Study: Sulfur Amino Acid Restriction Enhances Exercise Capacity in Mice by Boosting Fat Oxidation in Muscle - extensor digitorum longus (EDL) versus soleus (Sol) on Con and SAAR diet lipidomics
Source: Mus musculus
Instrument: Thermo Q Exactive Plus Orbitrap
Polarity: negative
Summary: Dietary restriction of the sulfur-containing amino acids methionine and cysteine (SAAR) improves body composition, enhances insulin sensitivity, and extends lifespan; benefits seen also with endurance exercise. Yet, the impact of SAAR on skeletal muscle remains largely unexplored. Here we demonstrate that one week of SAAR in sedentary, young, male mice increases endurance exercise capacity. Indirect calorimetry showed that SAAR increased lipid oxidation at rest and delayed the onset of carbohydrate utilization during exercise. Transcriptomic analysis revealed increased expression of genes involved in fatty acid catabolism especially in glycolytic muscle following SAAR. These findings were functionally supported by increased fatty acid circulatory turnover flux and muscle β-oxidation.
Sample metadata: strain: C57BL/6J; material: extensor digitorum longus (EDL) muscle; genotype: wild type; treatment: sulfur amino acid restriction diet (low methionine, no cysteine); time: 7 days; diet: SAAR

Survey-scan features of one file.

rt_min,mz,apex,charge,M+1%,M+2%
14.06,774.637,1.7e6,1,46,-
14.06,515.410,1.7e6,1,33,-
14.08,714.508,6.0e6,1,45,12
14.08,771.662,4.8e6,1,53,16
14.08,844.512,1.4e6,1,51,-
14.10,676.280,1.2e6,1,25,29
14.12,700.325,1.2e8,1,33,6
14.12,738.509,1.1e7,1,45,-
14.12,312.291,2.1e6,1,21,-
14.12,640.304,1.4e6,1,38,-
14.12,516.288,1.4e6,1,24,-
14.12,703.300,1.2e6,1,67,19
14.15,770.513,6.3e6,1,51,-
14.15,452.094,5.8e6,1,27,61
14.17,792.576,6.1e7,1,47,12
14.17,842.592,2.3e7,1,53,17
14.17,682.335,3.7e6,1,30,7
14.22,409.405,4.6e6,1,30,4
14.22,621.583,1.3e6,1,47,-
14.22,523.310,1.2e6,1,40,13
14.24,788.524,1.3e8,1,50,14
14.24,759.627,2.5e7,1,51,14
14.24,739.658,6.5e6,1,48,12
14.24,870.527,1.4e6,1,56,22
14.26,848.581,1.3e7,1,57,-
14.26,878.592,6.3e6,1,54,16
14.26,830.591,1.9e6,1,56,16
14.29,339.327,2.7e7,1,23,3
14.29,765.528,1.1e7,1,25,5
14.29,740.524,6.2e6,1,46,11
14.31,854.592,1.7e6,1,68,19
14.31,824.580,1.5e6,1,48,-
14.31,533.421,1.3e6,1,31,-
14.31,593.442,1.1e6,1,35,-
14.33,838.539,1.5e7,1,54,16
14.33,590.286,1.3e6,1,24,-
14.36,591.572,4.2e6,1,42,10
14.38,818.592,1.5e8,1,50,14
14.38,744.556,1.2e6,1,49,-
14.38,804.578,1.1e6,1,57,-
14.43,900.594,2.7e6,1,52,14
14.43,794.547,2.1e6,1,45,35
14.45,517.426,1.8e7,1,36,7
14.47,423.421,3.0e6,1,31,5
14.47,814.540,2.4e6,1,55,13
14.49,850.594,2.5e6,1,58,-
14.49,803.629,1.3e6,1,59,14
14.52,776.523,1.0e7,1,50,14
14.54,746.513,2.8e8,1,48,13
14.54,762.600,1.5e7,1,49,12
14.54,828.516,3.3e6,1,52,15
14.56,718.315,2.0e8,1,32,6
14.56,694.271,3.2e7,1,28,31
14.56,311.169,4.5e6,1,16,4
14.56,421.227,4.3e6,1,24,4
14.56,721.289,4.2e6,1,30,5
14.56,312.291,4.2e6,1,21,-
14.56,325.184,4.1e6,1,20,5
14.56,297.153,2.9e6,1,18,6
14.56,339.200,2.9e6,1,27,6
14.56,265.148,2.4e6,1,14,-
14.56,745.865,1.7e6,-,-,-
14.56,752.524,1.2e6,1,53,12
14.59,722.513,2.7e7,1,43,-
14.59,716.525,1.2e7,1,38,11
14.59,698.514,7.7e6,1,44,10
14.59,715.613,3.1e6,1,46,-
14.59,577.448,1.4e6,1,33,-
14.59,914.532,1.3e6,1,37,-
14.61,501.395,1.3e6,1,28,-
14.63,596.526,4.0e6,1,39,11
14.66,974.610,1.8e6,1,59,22
14.66,776.580,1.2e6,1,46,-
14.68,892.607,1.1e8,1,56,17
14.68,772.529,4.8e7,1,50,14
14.68,868.565,1.5e6,-,-,-
14.70,814.333,1.9e6,1,37,8
14.73,844.608,3.8e7,1,52,15
14.75,868.608,3.6e7,1,54,17
14.75,749.533,1.4e7,1,27,7
14.77,724.529,3.4e6,1,46,11
14.79,353.343,5.1e6,1,24,3
14.79,832.608,3.0e6,1,46,15
14.84,723.663,3.5e6,-,-,-
14.84,771.662,1.1e6,1,52,-
14.86,759.627,3.7e7,-,-,-
14.86,715.601,2.0e6,-,-,-
14.91,790.540,3.6e8,1,50,15
14.91,622.542,1.3e7,1,44,9
14.91,625.517,5.1e6,1,37,8
14.91,598.497,1.9e6,1,42,33
14.91,853.534,1.2e6,1,47,25
14.93,562.521,1.1e6,1,38,-
14.96,742.540,1.5e7,1,45,11
14.96,637.361,1.0e7,1,57,21
14.96,760.531,3.0e6,1,54,-
14.96,817.642,1.5e6,1,51,-
14.98,766.540,3.9e7,1,49,13
15.00,760.630,1.9e7,1,27,5
15.00,739.658,7.7e6,1,50,13
